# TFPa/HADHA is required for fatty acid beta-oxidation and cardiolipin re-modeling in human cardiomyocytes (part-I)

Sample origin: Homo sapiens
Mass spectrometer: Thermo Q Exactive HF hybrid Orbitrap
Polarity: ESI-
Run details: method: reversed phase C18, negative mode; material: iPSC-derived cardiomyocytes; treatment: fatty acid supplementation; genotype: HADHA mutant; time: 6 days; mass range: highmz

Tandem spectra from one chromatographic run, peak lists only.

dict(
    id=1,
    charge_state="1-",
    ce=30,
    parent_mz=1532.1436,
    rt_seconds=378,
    data=[(305.2478, 100), (304.2301, 91), (751.4727, 33), (319.4592, 31), (331.2648, 30), (686.4736, 29), (718.5471, 28), (453.1771, 27), (227.6755, 24), (74.0698, 23), (79.5867, 22)]
)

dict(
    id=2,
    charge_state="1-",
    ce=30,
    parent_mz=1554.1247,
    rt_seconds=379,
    data=[(305.2483, 100), (331.2642, 81), (304.2286, 42), (304.2659, 40), (1194.1715, 23), (1272.2524, 20), (226.3703, 19), (711.3426, 19), (91.0556, 18), (554.1478, 17)]
)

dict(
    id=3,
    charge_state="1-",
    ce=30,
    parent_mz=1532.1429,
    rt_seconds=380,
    data=[(305.2500, 100), (331.2641, 81), (304.2502, 65), (752.5589, 54), (778.5764, 22), (464.3161, 17), (713.0811, 14), (922.9775, 13), (220.0653, 12), (330.4507, 12), (239.1875, 12), (148.1657, 11), (199.7861, 11), (470.3063, 11), (372.9084, 11), (142.6709, 10), (228.3666, 10), (156.9676, 10)]
)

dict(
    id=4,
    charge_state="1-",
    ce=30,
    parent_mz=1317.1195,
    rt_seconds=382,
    data=[(305.2478, 100), (304.2572, 45), (752.5717, 41), (711.3436, 21), (309.3478, 14), (519.7977, 14), (304.2227, 13), (442.3228, 12), (636.4278, 12), (713.9172, 11)]
)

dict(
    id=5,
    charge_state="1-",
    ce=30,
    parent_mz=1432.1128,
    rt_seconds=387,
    data=[(255.2336, 100), (304.2344, 75), (309.2805, 69), (281.2499, 40), (711.3970, 27), (213.8921, 21), (271.7185, 20), (702.5450, 19), (931.1806, 19), (147.8425, 18), (301.0240, 18), (728.5588, 18), (434.1591, 17)]
)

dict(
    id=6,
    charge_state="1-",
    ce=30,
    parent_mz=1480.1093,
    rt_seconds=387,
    data=[(281.2487, 100), (309.2807, 74), (728.5626, 47), (304.2404, 43), (169.1127, 10), (1355.5576, 9), (1032.3518, 8), (188.2129, 8), (1207.4060, 8), (350.1685, 8), (125.8873, 7), (244.1390, 7)]
)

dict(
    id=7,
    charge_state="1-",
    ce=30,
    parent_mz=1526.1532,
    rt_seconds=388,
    data=[(333.2814, 100), (281.2493, 68), (304.2582, 46), (283.2643, 44), (728.5601, 21), (796.5864, 18), (711.4179, 16), (378.1465, 12), (311.6972, 12), (101.9144, 11), (103.7143, 11), (125.7537, 11)]
)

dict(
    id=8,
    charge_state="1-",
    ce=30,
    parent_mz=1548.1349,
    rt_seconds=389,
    data=[(281.2493, 100), (333.2778, 74), (304.2579, 42), (728.5643, 36), (283.2632, 36), (304.2206, 13), (454.5489, 12), (711.4003, 11), (796.5819, 11), (1218.9415, 11), (198.9770, 11), (120.3620, 11), (92.0350, 11), (224.0891, 11), (468.9544, 11), (349.8460, 11), (829.1438, 10), (262.3231, 10)]
)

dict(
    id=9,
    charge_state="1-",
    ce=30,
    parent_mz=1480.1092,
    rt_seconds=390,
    data=[(281.2484, 100), (304.2567, 24), (921.5358, 7), (197.1397, 6), (747.4823, 6), (474.9050, 6)]
)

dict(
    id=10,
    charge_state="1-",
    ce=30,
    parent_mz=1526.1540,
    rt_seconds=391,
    data=[(333.2789, 100), (281.2484, 94), (796.5865, 64), (283.2638, 54), (728.5622, 50), (304.2328, 43), (713.1642, 13), (414.3504, 11), (71.3465, 11), (120.7106, 11), (116.6474, 10), (101.1805, 9), (91.1051, 9)]
)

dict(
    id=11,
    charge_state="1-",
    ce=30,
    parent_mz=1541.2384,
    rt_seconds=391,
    data=[(281.2487, 100), (729.5680, 32), (282.2519, 28), (728.5555, 27), (304.2646, 20), (464.3159, 9), (713.8459, 6), (309.2812, 6), (1502.6379, 5), (240.5737, 5), (87.8813, 4), (177.1189, 4), (858.7278, 4), (259.6717, 4)]
)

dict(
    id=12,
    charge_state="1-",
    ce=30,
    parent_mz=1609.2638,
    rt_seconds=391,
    data=[(333.2794, 100), (797.5890, 38), (283.2644, 36), (334.2838, 30), (796.5797, 30), (304.2238, 14), (304.2636, 14), (711.4524, 11), (408.3375, 8), (443.7649, 8), (163.9767, 8), (323.4022, 8), (130.1495, 7), (610.1094, 7), (75.1864, 7)]
)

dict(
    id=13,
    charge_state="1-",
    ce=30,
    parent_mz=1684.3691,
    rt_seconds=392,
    data=[(797.6554, 100), (798.6572, 98), (168.0422, 85), (78.9578, 68), (304.2550, 39), (711.3747, 11), (516.4688, 9), (437.2811, 8), (207.2882, 7), (244.3024, 7), (485.7321, 7), (73.6087, 6)]
)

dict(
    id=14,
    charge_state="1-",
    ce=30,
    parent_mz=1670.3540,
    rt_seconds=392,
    data=[(797.6551, 100), (798.6594, 90), (168.0427, 57), (78.9579, 49), (304.2357, 43), (426.3967, 11), (916.8619, 10), (695.7617, 9), (410.1383, 9), (107.0546, 9), (71.5281, 8)]
)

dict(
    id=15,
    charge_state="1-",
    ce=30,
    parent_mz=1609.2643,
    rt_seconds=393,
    data=[(333.2808, 100), (304.2447, 52), (283.2645, 37), (797.5862, 35), (334.2847, 34), (796.5854, 32), (713.0651, 16), (1223.5077, 10), (481.3123, 9), (136.7747, 9), (713.1853, 9), (174.3703, 8), (200.6850, 8), (113.3544, 7)]
)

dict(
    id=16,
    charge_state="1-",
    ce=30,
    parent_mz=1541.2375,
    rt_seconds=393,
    data=[(281.2486, 100), (304.2366, 44), (728.5623, 41), (309.2800, 35), (714.2435, 13), (245.6290, 9), (366.3232, 9), (224.7412, 9), (117.1844, 8), (718.1970, 8), (162.4138, 7), (167.7255, 7)]
)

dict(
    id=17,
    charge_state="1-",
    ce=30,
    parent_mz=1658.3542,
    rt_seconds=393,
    data=[(304.2478, 100), (798.6502, 88), (771.6403, 84), (168.0417, 77), (78.9576, 74), (772.6388, 74), (797.6558, 35), (579.4835, 22), (1190.9913, 20), (244.0584, 19), (551.3318, 19), (489.6595, 19), (125.5714, 18), (125.9106, 18), (481.8108, 17), (336.1979, 17)]
)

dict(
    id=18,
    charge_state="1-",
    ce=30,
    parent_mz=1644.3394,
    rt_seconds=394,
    data=[(304.2591, 100), (714.1595, 31), (999.1675, 24), (103.1793, 22), (220.4325, 21), (544.1073, 21), (301.9025, 20), (70.6401, 19), (265.7794, 19), (177.2462, 18), (127.6064, 17)]
)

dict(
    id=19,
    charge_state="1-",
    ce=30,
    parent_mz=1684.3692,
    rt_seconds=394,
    data=[(797.6539, 100), (798.6575, 86), (78.9578, 70), (168.0423, 57), (304.2400, 20), (714.3032, 8), (1628.3217, 4), (143.4921, 4), (122.9841, 3), (565.6176, 3), (990.1064, 3)]
)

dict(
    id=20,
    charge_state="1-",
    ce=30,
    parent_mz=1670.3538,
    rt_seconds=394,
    data=[(797.6534, 100), (798.6599, 94), (78.9577, 78), (168.0426, 62), (304.2332, 35), (711.4149, 10), (1034.9545, 9), (752.0192, 8), (149.8354, 8), (517.2312, 8), (130.7208, 7), (76.1434, 7), (74.2605, 7)]
)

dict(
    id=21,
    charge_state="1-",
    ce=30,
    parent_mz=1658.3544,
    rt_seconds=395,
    data=[(168.0422, 100), (797.6586, 82), (78.9579, 80), (771.6371, 71), (798.6578, 65), (304.2397, 62), (772.6398, 58), (1043.9617, 14), (198.2746, 12), (102.7658, 12), (243.5911, 12), (273.1977, 12)]
)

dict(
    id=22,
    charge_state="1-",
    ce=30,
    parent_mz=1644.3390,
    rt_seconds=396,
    data=[(304.2610, 100), (78.9579, 66), (711.3195, 57), (798.6581, 54), (136.2749, 50), (113.3816, 48), (771.6365, 47), (772.6285, 45), (168.0435, 45), (645.0793, 44), (88.9218, 41), (648.1190, 39), (189.5812, 39), (165.4603, 39), (102.8485, 38)]
)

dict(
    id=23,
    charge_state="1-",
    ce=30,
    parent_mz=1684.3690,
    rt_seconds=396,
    data=[(797.6563, 100), (798.6625, 76), (78.9578, 74), (168.0422, 65), (304.2444, 61), (347.3791, 12), (711.3626, 12), (196.3943, 12), (1375.7642, 11), (1019.5784, 11), (175.3858, 10), (133.5234, 10), (81.9902, 9)]
)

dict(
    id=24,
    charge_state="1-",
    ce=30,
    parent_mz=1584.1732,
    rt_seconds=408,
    data=[(333.2798, 100), (304.2387, 59), (334.2825, 41), (781.6066, 18), (713.4625, 15), (780.5858, 13), (888.3758, 11), (74.3848, 10), (279.3865, 10), (102.5455, 10), (80.1592, 9), (78.6550, 9)]
)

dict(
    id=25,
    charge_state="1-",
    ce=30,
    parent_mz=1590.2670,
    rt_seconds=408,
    data=[(333.2797, 100), (304.2425, 80), (781.5961, 28), (780.5980, 23), (775.0640, 19), (625.9312, 18), (1325.1049, 18), (157.2867, 16), (74.1410, 16), (70.1592, 15), (818.8336, 15), (438.1966, 15), (351.0562, 15)]
)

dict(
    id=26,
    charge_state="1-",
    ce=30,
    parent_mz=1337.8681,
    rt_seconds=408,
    data=[(304.2508, 100), (113.0235, 98), (1337.8779, 80), (101.0234, 37), (71.0125, 37), (161.0448, 27), (102.8918, 25), (89.0230, 25), (174.1849, 24), (528.2245, 23), (1147.5964, 22), (87.0069, 22), (242.0602, 21), (95.8944, 18)]
)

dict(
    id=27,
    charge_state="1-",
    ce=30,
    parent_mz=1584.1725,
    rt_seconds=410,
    data=[(333.2812, 100), (781.5825, 19), (334.2847, 18), (304.2682, 17), (1464.7925, 12), (1456.2504, 11), (128.6655, 11), (400.2627, 10), (147.0104, 10), (88.3696, 9), (95.8443, 9), (75.7552, 8)]
)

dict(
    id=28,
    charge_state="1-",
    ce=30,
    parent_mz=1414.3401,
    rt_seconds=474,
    data=[(304.2296, 100), (872.4595, 44), (371.8047, 39), (731.3092, 38), (121.9847, 36), (171.1616, 35), (480.8595, 35), (102.0505, 32)]
)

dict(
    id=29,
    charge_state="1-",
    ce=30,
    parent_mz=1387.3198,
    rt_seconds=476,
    data=[(304.2427, 100), (1125.3988, 25), (121.2131, 23), (75.3976, 22)]
)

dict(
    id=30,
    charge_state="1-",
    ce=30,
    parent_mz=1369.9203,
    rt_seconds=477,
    data=[(253.2167, 100), (279.2316, 89), (304.2562, 59), (152.9945, 51), (78.9575, 23), (227.2008, 19), (1369.9172, 18), (711.9697, 13)]
)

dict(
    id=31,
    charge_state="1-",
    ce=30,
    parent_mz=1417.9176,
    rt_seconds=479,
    data=[(253.2174, 100), (279.2330, 88), (152.9956, 45), (1417.9111, 32), (304.2282, 23), (304.2672, 15), (712.3380, 11), (1233.1631, 10)]
)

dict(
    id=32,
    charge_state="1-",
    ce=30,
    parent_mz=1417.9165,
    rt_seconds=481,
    data=[(279.2332, 100), (253.2167, 65), (1417.9347, 33), (152.9946, 30), (304.2522, 24), (415.2250, 9), (78.9576, 7), (227.2010, 7), (712.2949, 6), (389.2094, 6), (1196.5509, 6), (254.9425, 6), (123.8451, 5), (527.3275, 5), (794.2695, 5), (87.8686, 4)]
)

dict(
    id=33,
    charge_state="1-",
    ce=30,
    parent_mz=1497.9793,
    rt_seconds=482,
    data=[(279.2338, 100), (152.9951, 37), (304.2358, 37), (78.9579, 29), (711.4922, 12), (430.7084, 9), (509.4826, 9), (1497.9683, 8), (704.3929, 8), (700.4081, 7)]
)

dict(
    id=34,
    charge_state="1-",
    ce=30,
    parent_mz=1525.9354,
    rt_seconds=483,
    data=[(304.2567, 100), (279.2335, 47), (304.2213, 28), (827.6678, 27), (810.3642, 25), (628.4829, 24), (661.3613, 23), (152.4910, 22), (172.1784, 20), (101.2634, 20)]
)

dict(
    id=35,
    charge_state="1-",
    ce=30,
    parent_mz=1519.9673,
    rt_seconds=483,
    data=[(279.2335, 100), (304.2607, 56), (711.5448, 35), (1513.7126, 34), (91.9929, 28), (214.0283, 27), (333.6047, 27), (649.1152, 27), (1417.4097, 26), (121.6479, 25), (316.2549, 24), (225.3322, 24)]
)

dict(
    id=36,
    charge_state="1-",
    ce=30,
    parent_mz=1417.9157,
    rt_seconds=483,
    data=[(279.2332, 100), (304.2437, 57), (253.2173, 47), (152.9952, 19), (1417.9225, 19), (104.1106, 13)]
)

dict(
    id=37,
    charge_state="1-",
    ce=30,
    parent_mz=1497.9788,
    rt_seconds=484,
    data=[(279.2333, 100), (152.9943, 42), (78.9576, 33), (304.2536, 19), (415.2231, 17), (329.2480, 13), (695.4583, 13), (745.4846, 8), (711.5883, 4), (572.8974, 4), (95.9613, 4), (515.7819, 3), (712.8575, 3)]
)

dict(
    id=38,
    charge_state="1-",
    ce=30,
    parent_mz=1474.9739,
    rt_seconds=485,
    data=[(279.2321, 100), (280.2372, 83), (304.2600, 42), (78.9577, 33), (152.9952, 26), (711.4709, 20), (304.2260, 19), (402.8980, 16), (1337.7830, 16), (328.9255, 15), (95.9128, 15)]
)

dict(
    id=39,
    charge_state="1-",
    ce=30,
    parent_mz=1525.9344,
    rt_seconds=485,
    data=[(304.2541, 100), (279.2335, 88), (177.3023, 19), (642.9256, 19), (363.6885, 18), (115.9625, 18)]
)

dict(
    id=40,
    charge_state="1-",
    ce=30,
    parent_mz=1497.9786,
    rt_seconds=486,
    data=[(279.2328, 100), (152.9948, 48), (304.2434, 32), (78.9577, 30), (415.2209, 10), (695.4621, 9), (277.2256, 7), (112.0366, 6), (329.2468, 6), (323.2416, 6), (1483.1118, 6), (89.9252, 5), (772.3787, 5)]
)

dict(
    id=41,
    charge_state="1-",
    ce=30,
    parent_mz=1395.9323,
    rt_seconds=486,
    data=[(279.2321, 100), (253.2175, 48), (304.2542, 44), (152.9945, 22), (695.4546, 12), (415.2255, 11), (227.2007, 10), (121.9048, 9)]
)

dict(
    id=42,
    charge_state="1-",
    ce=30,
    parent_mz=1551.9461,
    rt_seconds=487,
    data=[(279.2334, 100), (304.2490, 98), (713.2322, 36), (1469.8827, 23), (409.1823, 21), (82.3897, 21), (155.6172, 19), (198.3086, 18), (397.9697, 17), (79.6799, 17), (471.3898, 17), (1039.7900, 16), (455.4734, 16), (208.3114, 16), (160.2245, 16), (198.2871, 15)]
)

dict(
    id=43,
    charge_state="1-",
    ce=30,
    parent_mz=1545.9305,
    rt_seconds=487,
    data=[(304.2273, 100), (711.3746, 80), (279.2340, 62), (1485.7534, 57), (843.8085, 56), (358.8922, 51), (72.8611, 49), (536.5682, 47), (106.7224, 44), (436.9972, 44), (73.5591, 42)]
)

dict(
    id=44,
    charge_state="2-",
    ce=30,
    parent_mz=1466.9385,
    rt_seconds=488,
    data=[(279.2336, 100), (304.2512, 40), (711.4332, 13), (207.4571, 12), (1770.0636, 12), (1904.0079, 11), (1362.8849, 11), (901.6858, 11), (137.3137, 11), (256.2189, 10), (931.9453, 10), (372.3853, 10), (642.9298, 10), (723.5566, 10), (105.3864, 10), (84.2356, 9), (104.0632, 9)]
)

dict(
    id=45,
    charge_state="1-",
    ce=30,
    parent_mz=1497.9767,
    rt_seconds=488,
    data=[(304.2451, 100), (279.2335, 66), (152.9943, 24), (712.6118, 21), (78.9575, 20), (197.9030, 18), (305.9629, 17)]
)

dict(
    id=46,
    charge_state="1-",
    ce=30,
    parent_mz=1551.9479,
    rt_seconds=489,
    data=[(279.2333, 100), (304.2652, 35), (304.2254, 31), (1470.9126, 29), (280.2354, 23), (404.9212, 21), (711.4276, 19), (142.9362, 17), (79.9292, 17), (160.7330, 17), (118.4741, 17), (405.6283, 17), (405.8064, 16), (126.6228, 16), (79.1617, 16), (99.3584, 15), (104.0391, 15)]
)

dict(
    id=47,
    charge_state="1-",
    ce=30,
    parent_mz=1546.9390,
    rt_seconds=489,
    data=[(304.2432, 100), (288.9232, 22), (871.6141, 22), (192.2234, 20), (849.9565, 20), (97.0031, 18), (127.2461, 18), (85.8094, 17), (89.9954, 17), (158.4987, 16), (224.1030, 16)]
)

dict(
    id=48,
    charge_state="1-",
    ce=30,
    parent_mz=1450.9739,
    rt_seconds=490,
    data=[(279.2329, 100), (280.2364, 73), (152.9948, 51), (78.9577, 43), (281.2393, 21), (416.2293, 11), (415.2256, 11), (696.4691, 11), (697.4730, 9), (1450.9747, 9), (96.9685, 5), (153.9980, 5), (417.2317, 5), (695.4642, 5), (433.2357, 4), (154.9991, 4), (434.2388, 3), (698.4725, 3)]
)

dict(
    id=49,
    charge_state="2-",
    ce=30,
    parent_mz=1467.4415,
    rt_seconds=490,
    data=[(279.2328, 100), (304.2321, 26), (711.3693, 11), (280.2375, 9), (304.2688, 9), (2077.3979, 9), (188.3580, 8), (1015.3304, 7), (529.0362, 7), (78.9577, 7), (159.4478, 6), (631.9907, 6)]
)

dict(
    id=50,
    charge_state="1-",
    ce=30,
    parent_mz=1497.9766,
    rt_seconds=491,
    data=[(304.2410, 100), (279.2342, 95), (152.9964, 21)]
)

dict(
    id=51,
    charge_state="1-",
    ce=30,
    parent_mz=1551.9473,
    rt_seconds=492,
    data=[(279.2312, 100), (304.2293, 35), (898.0035, 16), (296.6827, 14), (317.7893, 14), (82.8832, 13), (337.6366, 13), (339.9211, 13), (111.0761, 11), (90.4094, 11)]
)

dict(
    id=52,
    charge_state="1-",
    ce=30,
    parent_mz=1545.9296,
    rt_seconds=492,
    data=[(304.2454, 100), (344.9465, 37), (288.9196, 23), (150.0482, 21), (436.9900, 20), (162.9854, 19), (683.3027, 18), (594.8973, 18), (90.2920, 17), (235.4461, 17), (279.2350, 17), (96.5238, 16), (78.8609, 15)]
)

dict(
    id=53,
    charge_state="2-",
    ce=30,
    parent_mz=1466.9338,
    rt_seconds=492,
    data=[(279.2318, 100), (304.2310, 67), (711.4166, 29), (280.2339, 26), (1082.2024, 21), (1002.1489, 21), (71.1651, 19), (794.9901, 19), (81.9555, 19), (276.5894, 18), (486.9296, 18), (115.8503, 17), (271.3889, 17), (272.6315, 17), (73.0906, 16)]
)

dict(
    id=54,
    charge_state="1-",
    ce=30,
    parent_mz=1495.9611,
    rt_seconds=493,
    data=[(279.2328, 100), (305.2486, 27), (152.9952, 20), (304.2307, 19), (415.2248, 9), (711.4573, 8), (78.9576, 7), (900.8587, 6), (318.2866, 6), (91.9878, 6), (421.0855, 6), (1342.8320, 6), (108.1139, 6), (853.4509, 6), (343.2706, 6), (170.0446, 5), (227.1740, 5), (167.1881, 5)]
)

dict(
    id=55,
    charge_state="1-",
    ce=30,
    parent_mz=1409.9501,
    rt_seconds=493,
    data=[(279.2333, 100), (304.2530, 94), (152.9941, 36), (711.3875, 28), (253.2166, 25), (666.6141, 22), (526.7051, 21), (576.4832, 21), (257.1906, 18)]
)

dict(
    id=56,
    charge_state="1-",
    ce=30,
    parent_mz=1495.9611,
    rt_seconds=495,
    data=[(279.2330, 100), (152.9948, 24), (305.2490, 21), (415.2248, 10), (1495.9720, 9), (78.9577, 9), (304.2368, 6), (853.4320, 5), (879.4540, 5)]
)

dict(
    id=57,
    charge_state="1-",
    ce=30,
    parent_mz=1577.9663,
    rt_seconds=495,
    data=[(304.2402, 100), (279.2340, 94), (711.4577, 36), (1147.9718, 24), (217.4938, 21), (749.5930, 20)]
)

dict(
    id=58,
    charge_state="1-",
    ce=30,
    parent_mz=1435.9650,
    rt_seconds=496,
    data=[(279.2340, 100), (304.2473, 37), (152.9947, 34), (267.2321, 26), (78.9579, 16), (695.4661, 12), (415.2233, 10), (1435.9447, 9), (86.8977, 7)]
)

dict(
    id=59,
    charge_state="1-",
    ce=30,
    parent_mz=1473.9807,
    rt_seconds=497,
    data=[(279.2329, 100), (152.9949, 39), (78.9577, 27), (305.2487, 20), (415.2260, 18), (695.4657, 14), (721.4843, 12), (1473.9819, 8), (433.2361, 6), (96.9684, 3)]
)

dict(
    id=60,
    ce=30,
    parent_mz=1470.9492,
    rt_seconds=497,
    data=[(279.2335, 100), (304.2608, 48), (223.0284, 18), (152.9949, 18), (1337.3676, 14), (364.1848, 12), (340.3995, 12), (391.8939, 12), (387.2999, 11), (681.7470, 11), (366.4095, 11)]
)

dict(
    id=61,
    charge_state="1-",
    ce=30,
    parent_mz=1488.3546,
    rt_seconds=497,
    data=[(304.2460, 100), (1263.4816, 20), (712.5347, 20), (85.0084, 15)]
)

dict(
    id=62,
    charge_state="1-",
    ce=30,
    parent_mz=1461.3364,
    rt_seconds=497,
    data=[(304.2336, 100), (331.7924, 33), (1398.2955, 27), (282.1461, 26), (145.0461, 25), (162.1436, 25), (554.7310, 23), (282.9099, 23)]
)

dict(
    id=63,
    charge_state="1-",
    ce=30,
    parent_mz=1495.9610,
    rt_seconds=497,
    data=[(279.2327, 100), (305.2492, 25), (152.9948, 19), (415.2253, 11), (304.2529, 10), (78.9578, 9), (879.4561, 8), (853.4365, 8), (713.5203, 3)]
)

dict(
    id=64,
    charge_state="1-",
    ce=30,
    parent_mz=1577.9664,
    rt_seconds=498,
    data=[(304.2346, 100), (711.4199, 57), (339.2586, 37), (102.1743, 37), (344.8753, 37), (235.6781, 36), (468.9367, 35), (372.8555, 35), (240.0383, 34)]
)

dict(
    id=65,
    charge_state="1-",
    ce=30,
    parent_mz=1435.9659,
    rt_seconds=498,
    data=[(279.2332, 100), (152.9950, 45), (267.2332, 31), (78.9578, 30), (304.2487, 29), (415.2209, 12), (683.4703, 10), (695.4662, 9), (712.3080, 7), (1140.6709, 6), (346.2883, 5)]
)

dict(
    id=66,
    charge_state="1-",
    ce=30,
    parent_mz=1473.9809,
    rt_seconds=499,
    data=[(279.2328, 100), (152.9948, 37), (78.9577, 30), (305.2485, 20), (415.2256, 15), (695.4673, 9), (721.4770, 9), (433.2347, 6), (1473.9641, 5)]
)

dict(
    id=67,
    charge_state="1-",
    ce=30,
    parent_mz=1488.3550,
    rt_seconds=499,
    data=[(304.2320, 100), (1167.9777, 26), (671.6110, 24), (275.7081, 21), (112.9772, 20), (144.0795, 19), (103.9503, 19), (234.7801, 19), (267.0535, 18)]
)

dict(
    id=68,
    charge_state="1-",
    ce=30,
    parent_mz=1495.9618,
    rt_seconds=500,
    data=[(279.2326, 100), (305.2492, 23), (304.2328, 21), (152.9951, 19), (304.2720, 9), (78.9577, 9), (1495.9409, 8), (415.2232, 7), (712.7581, 6), (1068.5859, 5), (92.1133, 4)]
)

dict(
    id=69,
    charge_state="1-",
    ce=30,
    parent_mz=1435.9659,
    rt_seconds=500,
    data=[(279.2336, 100), (304.2314, 45), (152.9946, 44), (304.2712, 26), (78.9577, 23), (415.2258, 23), (712.2932, 20), (267.2353, 18), (143.0668, 12), (127.9555, 11)]
)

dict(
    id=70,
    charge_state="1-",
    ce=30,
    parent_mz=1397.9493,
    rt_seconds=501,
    data=[(253.2172, 100), (279.2326, 92), (152.9948, 71), (78.9577, 55), (281.2469, 43), (389.2109, 24), (1397.9437, 22), (669.4503, 17), (304.2574, 17), (415.2275, 10), (227.2007, 10), (671.4649, 9), (643.4299, 7), (407.2206, 6), (304.2205, 5), (204.0060, 5), (689.7248, 5), (457.2007, 5)]
)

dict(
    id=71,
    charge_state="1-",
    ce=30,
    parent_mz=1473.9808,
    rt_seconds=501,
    data=[(279.2328, 100), (152.9949, 49), (78.9576, 31), (305.2471, 15), (415.2245, 12), (304.2417, 11), (281.2496, 10), (721.4885, 5), (253.2173, 4), (712.9771, 3), (433.2368, 3)]
)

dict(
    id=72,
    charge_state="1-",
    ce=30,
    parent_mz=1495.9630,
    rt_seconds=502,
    data=[(279.2328, 100), (304.2442, 43), (152.9953, 16), (281.2497, 14), (78.9581, 14), (152.9265, 9), (682.7568, 8), (211.1817, 7)]
)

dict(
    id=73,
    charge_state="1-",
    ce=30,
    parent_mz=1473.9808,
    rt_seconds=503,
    data=[(279.2329, 100), (152.9950, 41), (78.9577, 30), (281.2487, 19), (415.2263, 16), (697.4860, 8), (303.2339, 8), (719.4660, 7), (433.2377, 7), (304.2323, 7), (1473.9711, 7), (695.4624, 5), (96.9684, 3)]
)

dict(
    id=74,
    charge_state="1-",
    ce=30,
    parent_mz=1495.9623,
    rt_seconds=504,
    data=[(279.2336, 100), (152.9947, 32), (304.2569, 31), (281.2487, 16), (415.2245, 13), (711.4182, 13), (303.2371, 9), (525.2433, 8), (228.0374, 8), (76.0373, 8), (426.3455, 8), (1031.6780, 8), (326.9347, 8), (185.9464, 7), (78.9579, 7)]
)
